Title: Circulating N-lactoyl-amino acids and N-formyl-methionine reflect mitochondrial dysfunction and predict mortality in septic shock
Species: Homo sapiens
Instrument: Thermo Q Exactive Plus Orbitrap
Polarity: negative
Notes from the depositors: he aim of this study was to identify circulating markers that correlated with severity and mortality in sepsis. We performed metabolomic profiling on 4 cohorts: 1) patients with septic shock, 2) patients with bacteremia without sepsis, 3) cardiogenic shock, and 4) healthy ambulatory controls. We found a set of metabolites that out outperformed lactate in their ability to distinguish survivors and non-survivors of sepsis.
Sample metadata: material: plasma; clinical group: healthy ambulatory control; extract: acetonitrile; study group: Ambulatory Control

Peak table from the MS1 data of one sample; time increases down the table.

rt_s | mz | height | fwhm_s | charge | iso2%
227 | 305.034 | 1.4e5 | 5 | - | -
227 | 243.160 | 1.0e5 | 11 | - | -
227 | 500.279 | 9.1e4 | 7 | - | -
227 | 479.229 | 9.0e4 | 7 | - | -
227 | 287.090 | 8.8e4 | 7 | - | -
227 | 345.156 | 8.7e4 | 9 | - | -
227 | 232.020 | 6.6e4 | 11 | - | -
227 | 336.899 | 6.4e4 | 5 | - | -
227 | 136.052 | 5.0e4 | 19 | - | -
227 | 255.114 | 4.3e4 | 10 | - | -
227 | 242.985 | 3.3e4 | 18 | - | -
228 | 216.981 | 2.8e5 | 6 | - | -
228 | 325.165 | 1.6e5 | 7 | - | -
228 | 327.163 | 1.1e5 | 6 | - | -
228 | 289.189 | 1.0e5 | 6 | - | -
228 | 236.103 | 1.0e5 | 7 | - | -
228 | 423.167 | 9.0e4 | 7 | - | -
228 | 143.131 | 8.9e4 | 5 | - | -
228 | 125.900 | 8.8e4 | 19 | - | -
228 | 208.062 | 8.8e4 | 14 | - | -
228 | 130.087 | 8.5e4 | 10 | - | -
228 | 217.108 | 7.1e4 | 9 | - | -
228 | 187.121 | 6.9e4 | 5 | - | -
228 | 114.935 | 6.3e4 | 11 | - | -
228 | 303.002 | 6.1e4 | 9 | - | -
228 | 112.896 | 4.2e4 | 9 | - | -
230 | 160.936 | 6.3e5 | 5 | - | -
230 | 208.935 | 6.1e5 | 10 | - | -
230 | 300.018 | 4.1e5 | 5 | - | -
230 | 100.023 | 3.6e5 | 6 | - | -
230 | 210.932 | 2.4e5 | 10 | - | -
230 | 543.209 | 2.3e5 | 9 | 1 | -
230 | 144.012 | 2.0e5 | 5 | - | -
230 | 159.939 | 1.7e5 | 6 | - | -
230 | 242.044 | 1.3e5 | 7 | - | -
230 | 323.134 | 1.2e5 | 5 | - | -
230 | 631.241 | 1.2e5 | 6 | - | -
230 | 448.162 | 9.3e4 | 5 | - | -
230 | 248.064 | 9.2e4 | 10 | - | -
230 | 314.151 | 8.8e4 | 9 | - | -
230 | 158.871 | 8.6e4 | 15 | - | -
230 | 273.146 | 8.5e4 | 5 | - | -
230 | 209.934 | 7.0e4 | 10 | - | -
230 | 226.023 | 6.4e4 | 5 | - | -
230 | 197.046 | 6.0e4 | 5 | - | -
230 | 347.147 | 5.8e4 | 5 | - | -
230 | 132.946 | 4.2e4 | 6 | - | -
230 | 102.038 | 3.7e4 | 19 | - | -
230 | 120.057 | 3.5e4 | 14 | - | -
231 | 315.042 | 8.3e5 | 9 | 1 | -
231 | 252.942 | 7.3e5 | 38 | - | -
231 | 135.895 | 7.1e5 | 9 | - | -
231 | 168.832 | 4.3e5 | 10 | - | -
231 | 224.028 | 3.7e5 | 9 | - | -
231 | 220.971 | 3.2e5 | 13 | - | -
231 | 132.900 | 3.0e5 | 9 | - | -
231 | 539.250 | 2.7e5 | 5 | - | -
231 | 238.913 | 2.3e5 | 5 | - | -
231 | 137.892 | 2.2e5 | 9 | - | -
231 | 343.995 | 2.0e5 | 7 | - | -
231 | 195.906 | 2.0e5 | 11 | - | -
231 | 251.945 | 1.9e5 | 25 | - | -
231 | 345.165 | 1.8e5 | 4 | - | -
231 | 253.093 | 1.8e5 | 9 | - | -
231 | 181.072 | 1.7e5 | 7 | - | -
231 | 207.014 | 1.7e5 | 15 | - | -
231 | 161.842 | 1.6e5 | 11 | - | -
231 | 222.968 | 1.4e5 | 10 | - | -
231 | 159.845 | 1.4e5 | 14 | - | -
231 | 176.961 | 1.4e5 | 13 | - | -
231 | 369.083 | 1.3e5 | 15 | - | -
231 | 371.105 | 1.3e5 | 9 | - | -
231 | 214.997 | 1.3e5 | 13 | - | -
231 | 253.942 | 1.3e5 | 11 | - | -
231 | 144.103 | 1.2e5 | 7 | - | -
231 | 157.037 | 1.1e5 | 11 | - | -
231 | 117.929 | 1.1e5 | 49 | - | -
231 | 173.968 | 1.0e5 | 11 | - | -
231 | 316.890 | 9.7e4 | 12 | - | -
231 | 333.022 | 8.5e4 | 5 | - | -
231 | 170.829 | 8.1e4 | 10 | - | -
231 | 165.838 | 7.1e4 | 11 | - | -
231 | 187.061 | 7.0e4 | 16 | - | -
231 | 233.084 | 7.0e4 | 7 | - | -
231 | 173.057 | 6.9e4 | 9 | - | -
231 | 163.840 | 6.2e4 | 15 | - | -
231 | 156.043 | 6.1e4 | 6 | - | -
231 | 138.890 | 5.7e4 | 8 | - | -
231 | 220.887 | 4.9e4 | 40 | - | -
231 | 177.040 | 4.7e4 | 11 | - | -
231 | 398.105 | 4.3e4 | 13 | - | -
231 | 373.102 | 3.2e4 | 10 | - | -
232 | 152.884 | 8.4e5 | 10 | - | -
232 | 150.887 | 8.4e5 | 11 | - | -
232 | 229.048 | 8.1e5 | 6 | 1 | 36
232 | 511.291 | 6.4e5 | 5 | 1 | -
232 | 201.027 | 6.4e5 | 10 | 1 | -
232 | 213.017 | 4.8e5 | 8 | - | -
232 | 276.978 | 4.0e5 | 13 | - | -
232 | 158.021 | 3.9e5 | 9 | 1 | -
232 | 219.037 | 3.9e5 | 6 | - | -
232 | 115.015 | 3.3e5 | 14 | - | -
232 | 174.964 | 3.2e5 | 17 | - | -
232 | 154.881 | 2.8e5 | 10 | - | -
232 | 235.069 | 2.2e5 | 8 | - | -
232 | 157.027 | 2.0e5 | 8 | - | -
232 | 294.993 | 1.8e5 | 8 | - | -
232 | 278.975 | 1.7e5 | 11 | - | -
232 | 215.014 | 1.6e5 | 8 | - | -
232 | 177.023 | 1.4e5 | 6 | - | -
232 | 147.047 | 1.4e5 | 9 | - | -
232 | 249.061 | 1.3e5 | 6 | - | -
232 | 186.077 | 1.3e5 | 8 | - | -
232 | 128.999 | 1.2e5 | 5 | - | -
232 | 221.034 | 1.2e5 | 8 | - | -
232 | 200.986 | 1.2e5 | 9 | - | -
232 | 121.051 | 1.1e5 | 9 | - | -
232 | 275.982 | 1.1e5 | 11 | - | -
232 | 267.073 | 1.0e5 | 5 | - | -
232 | 277.096 | 8.2e4 | 10 | - | -
232 | 168.858 | 8.2e4 | 10 | - | -
232 | 277.978 | 8.1e4 | 11 | - | -
232 | 231.028 | 7.8e4 | 11 | - | -
232 | 130.996 | 7.5e4 | 5 | - | -
232 | 303.050 | 7.3e4 | 5 | - | -
232 | 237.003 | 6.9e4 | 6 | - | -
232 | 275.036 | 6.8e4 | 10 | - | -
232 | 228.813 | 6.8e4 | 8 | - | -
232 | 148.991 | 5.9e4 | 5 | - | -
232 | 271.041 | 5.9e4 | 8 | - | -
232 | 155.866 | 5.9e4 | 9 | - | -
232 | 259.113 | 5.1e4 | 8 | - | -
232 | 192.911 | 5.0e4 | 9 | - | -
232 | 114.031 | 4.8e4 | 6 | - | -
232 | 383.099 | 4.7e4 | 5 | - | -
232 | 355.104 | 4.0e4 | 8 | - | -
232 | 216.993 | 3.9e4 | 16 | - | -
232 | 301.052 | 3.9e4 | 14 | - | -
232 | 127.040 | 3.8e4 | 23 | - | -
232 | 300.068 | 3.5e4 | 8 | - | -
233 | 210.842 | 6.0e5 | 9 | - | -
233 | 330.919 | 5.8e5 | 9 | 1 | 47
233 | 270.798 | 5.6e5 | 9 | - | -
233 | 266.804 | 5.0e5 | 10 | - | -
233 | 208.845 | 4.5e5 | 9 | - | -
233 | 251.129 | 4.1e5 | 6 | - | -
233 | 98.967 | 3.7e5 | 18 | - | -
233 | 199.038 | 3.4e5 | 5 | - | -
233 | 212.839 | 3.2e5 | 10 | - | -
233 | 173.004 | 3.0e5 | 6 | - | -
233 | 84.951 | 2.6e5 | 19 | - | -
233 | 284.775 | 2.4e5 | 10 | - | -
233 | 328.757 | 2.2e5 | 9 | - | -
233 | 525.271 | 2.1e5 | 6 | 1 | -
233 | 272.795 | 1.9e5 | 9 | - | -
233 | 130.957 | 1.8e5 | 8 | - | -
233 | 262.987 | 1.8e5 | 6 | - | -
233 | 286.772 | 1.8e5 | 10 | - | -
233 | 227.129 | 1.7e5 | 4 | - | -
233 | 282.778 | 1.7e5 | 9 | - | -
233 | 300.182 | 1.7e5 | 5 | - | -
233 | 399.166 | 1.5e5 | 5 | - | -
233 | 293.176 | 1.3e5 | 11 | - | -
233 | 476.183 | 1.3e5 | 9 | - | -
233 | 324.763 | 1.3e5 | 9 | - | -
233 | 226.816 | 1.2e5 | 9 | - | -
233 | 175.001 | 1.2e5 | 6 | - | -
233 | 386.716 | 1.1e5 | 8 | - | -
233 | 201.035 | 1.1e5 | 5 | - | -
233 | 342.734 | 9.8e4 | 9 | - | -
233 | 344.731 | 9.6e4 | 9 | - | -
233 | 188.056 | 9.1e4 | 8 | - | -
233 | 191.067 | 8.7e4 | 6 | - | -
233 | 330.754 | 8.6e4 | 9 | - | -
233 | 224.819 | 8.4e4 | 8 | - | -
233 | 153.869 | 8.0e4 | 10 | - | -
233 | 237.066 | 7.4e4 | 6 | - | -
233 | 329.153 | 7.4e4 | 5 | - | -
233 | 444.674 | 6.6e4 | 8 | - | -
233 | 288.769 | 6.1e4 | 10 | - | -
233 | 402.689 | 6.1e4 | 8 | - | -
233 | 173.829 | 5.8e4 | 13 | - | -
233 | 388.713 | 5.6e4 | 6 | - | -
233 | 132.954 | 5.5e4 | 18 | - | -
233 | 340.736 | 4.9e4 | 8 | - | -
233 | 460.648 | 4.9e4 | 6 | - | -
233 | 189.862 | 4.5e4 | 6 | - | -
233 | 152.035 | 4.5e4 | 6 | - | -
233 | 404.686 | 4.3e4 | 5 | - | -
233 | 446.671 | 4.1e4 | 6 | - | -
233 | 196.843 | 3.7e4 | 14 | - | -
233 | 170.046 | 3.7e4 | 10 | - | -
233 | 246.913 | 3.5e4 | 6 | - | -
233 | 122.036 | 3.5e4 | 18 | - | -
233 | 300.749 | 2.9e4 | 5 | - | -
235 | 87.045 | 4.8e5 | 6 | - | -
235 | 169.834 | 4.1e5 | 14 | - | -
235 | 197.808 | 3.6e5 | 13 | - | -
235 | 167.837 | 3.4e5 | 15 | - | -
235 | 326.760 | 2.7e5 | 9 | - | -
